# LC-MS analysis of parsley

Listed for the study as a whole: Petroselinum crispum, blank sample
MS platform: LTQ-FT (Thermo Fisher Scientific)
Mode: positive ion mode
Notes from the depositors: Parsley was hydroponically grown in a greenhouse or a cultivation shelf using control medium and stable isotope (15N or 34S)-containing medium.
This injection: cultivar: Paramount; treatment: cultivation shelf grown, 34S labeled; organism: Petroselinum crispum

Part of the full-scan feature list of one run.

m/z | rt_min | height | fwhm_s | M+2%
321.0822 | 34.12 | 2.8e4 | 29 | -
910.3216 | 34.12 | 2.5e4 | 13 | 8
546.0679 | 34.12 | 1.8e4 | 31 | -
359.1341 | 34.21 | 9.8e4 | 24 | -
538.2136 | 34.21 | 8.8e4 | 24 | 2
313.0923 | 34.21 | 2.8e4 | 21 | -
414.2342 | 34.21 | 2.7e4 | 29 | -
386.2026 | 34.25 | 9.5e4 | 27 | -
394.2443 | 34.25 | 3.9e4 | 16 | -
366.2130 | 34.25 | 1.9e4 | 13 | -
436.1821 | 34.34 | 5.3e4 | 16 | -
482.1667 | 34.34 | 4.8e4 | 14 | -
647.2195 | 34.39 | 2.3e4 | 19 | -
396.1771 | 34.49 | 2.1e4 | 31 | -
515.2343 | 34.58 | 2.3e4 | 20 | -
618.2040 | 34.63 | 1.7e4 | 27 | -
318.1186 | 34.67 | 6.3e4 | 30 | -
729.2245 | 34.67 | 3.4e4 | 16 | 4
567.1715 | 34.67 | 3.4e4 | 16 | 3
531.2078 | 34.76 | 7.2e4 | 22 | 2
566.2454 | 34.76 | 2.9e4 | 22 | -
516.1981 | 34.81 | 1.1e5 | 24 | 2
342.1765 | 34.81 | 2.0e4 | 22 | -
346.1502 | 34.85 | 2.9e4 | 30 | -
429.1878 | 34.94 | 1.8e4 | 24 | -
689.2290 | 34.98 | 1.8e4 | 21 | 6
667.2223 | 34.98 | 1.7e4 | 24 | 9
505.1928 | 35.03 | 5.6e4 | 21 | 2
705.2025 | 35.03 | 4.3e4 | 21 | 3
343.1395 | 35.03 | 4.1e4 | 21 | -
323.1973 | 35.03 | 3.3e4 | 11 | -
721.1657 | 35.07 | 4.0e4 | 19 | 5
720.1589 | 35.07 | 2.1e4 | 19 | -
478.2032 | 35.12 | 2.8e4 | 22 | -
480.2182 | 35.21 | 8.9e4 | 22 | 1
611.1621 | 35.21 | 1.9e4 | 16 | -
697.2353 | 35.26 | 4.5e4 | 27 | 4
500.2976 | 35.26 | 3.6e4 | 14 | -
427.1577 | 35.35 | 7.7e4 | 22 | -
903.2430 | 35.39 | 1.6e4 | 16 | 7
